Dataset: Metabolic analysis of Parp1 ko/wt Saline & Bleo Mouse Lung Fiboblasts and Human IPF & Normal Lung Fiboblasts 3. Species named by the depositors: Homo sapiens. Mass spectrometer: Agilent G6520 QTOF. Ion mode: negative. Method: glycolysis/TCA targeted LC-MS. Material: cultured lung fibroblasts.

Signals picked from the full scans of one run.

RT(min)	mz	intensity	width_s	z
2.39	193.051	1.1e3	8	-
2.45	581.957	3.5e3	18	1
2.45	755.983	2.7e3	18	-
2.45	941.004	2.6e3	14	-
2.45	372.304	1.6e3	11	1
2.45	393.278	1.4e3	11	-
2.45	796.022	1.2e3	22	-
2.45	116.973	1.2e3	14	-
2.45	593.977	1.0e3	9	-
2.47	955.972	3.5e5	25	1
2.47	119.035	2.1e5	58	1
2.47	996.010	1.4e5	67	1
2.47	966.995	1.8e4	133	1
2.47	727.992	1.4e4	26	1
2.47	982.995	1.4e4	81	1
2.47	857.973	3.6e3	24	1
2.47	388.830	1.3e3	7	-
2.47	884.007	1.1e3	15	-
2.49	150.935	1.4e3	17	-
2.49	757.979	1.2e3	14	1
2.49	357.931	1.1e3	23	-
2.50	261.059	2.4e3	17	-
2.50	437.300	1.4e3	10	1
2.52	693.970	1.4e3	26	-
2.52	390.828	1.4e3	8	-
2.54	939.999	1.2e4	15	-
2.54	855.977	1.2e4	18	1
2.54	827.985	4.3e3	30	1
2.54	959.975	3.1e3	46	-
2.54	715.972	2.5e3	14	-
2.54	249.035	2.3e3	9	-
2.54	1005.970	2.1e3	25	1
2.54	768.531	1.8e3	8	1
2.54	338.247	1.4e3	7	-
2.54	151.053	1.3e3	14	-
2.54	150.932	1.3e3	26	-
2.54	152.931	1.1e3	18	-
2.55	211.132	5.4e3	8	-
2.55	369.242	1.6e3	5	-
2.55	897.017	1.3e3	22	-
2.55	1008.004	1.1e3	32	-
2.57	409.309	4.3e4	7	1
2.57	235.179	3.2e3	6	-
2.57	233.154	2.7e3	10	1
2.57	426.356	1.6e3	10	-
2.57	367.227	1.1e3	5	-
2.60	134.894	2.6e3	14	-
2.60	284.267	1.3e3	20	-
2.62	171.137	1.5e3	60	-
2.62	136.890	1.3e3	12	-
2.62	116.971	1.3e3	49	-
2.63	241.215	1.1e3	18	-
2.73	258.921	1.4e3	14	-
2.80	263.051	1.1e3	14	-
2.85	241.217	1.2e3	18	-
2.90	1042.038	2.5e3	15	-
2.92	258.923	1.6e3	7	-
2.93	227.200	1.4e3	70	-
3.03	258.922	1.7e3	14	-
3.05	121.032	1.1e3	105	-
3.07	115.075	1.7e3	121	-
3.10	241.214	1.3e3	13	-
3.12	217.004	3.1e3	81	-
3.13	281.248	1.7e3	72	-
3.21	193.053	1.4e3	27	-
3.25	978.975	1.1e3	242	-
3.30	421.225	4.9e4	13	1
3.33	151.053	1.1e3	16	-
3.33	263.054	1.1e3	9	-
3.45	293.178	1.6e3	16	-
3.53	250.145	1.2e3	14	1
3.55	263.051	1.5e3	26	-
3.55	241.219	1.2e3	10	-
3.56	653.299	1.1e3	15	1
3.58	265.148	3.2e3	14	1
3.66	215.032	1.8e3	34	-
3.66	241.216	1.6e3	53	-
3.68	325.182	1.2e3	16	-
3.70	1008.003	1.1e3	40	-
3.73	193.053	1.8e3	29	-
3.73	176.044	1.6e3	39	-
3.76	311.167	1.8e3	20	-
3.78	116.972	1.1e3	75	-
3.83	435.082	1.2e3	201	-
3.88	253.216	1.2e3	56	-
3.89	227.201	1.5e3	24	-
3.89	116.973	1.1e3	14	-
3.93	311.295	2.0e3	18	1
3.94	1007.993	1.1e3	49	-
3.99	263.053	1.2e3	16	-
4.01	248.972	1.5e4	98	-
4.01	208.071	1.3e3	58	-
4.06	285.100	2.9e3	112	1
4.11	277.144	1.1e3	12	-
4.14	283.264	2.7e5	16	1
4.16	379.251	5.1e3	16	1
4.24	171.137	1.6e3	157	-
4.28	269.247	2.5e3	12	1
4.32	281.248	1.8e3	50	-
4.34	269.248	2.0e3	12	1
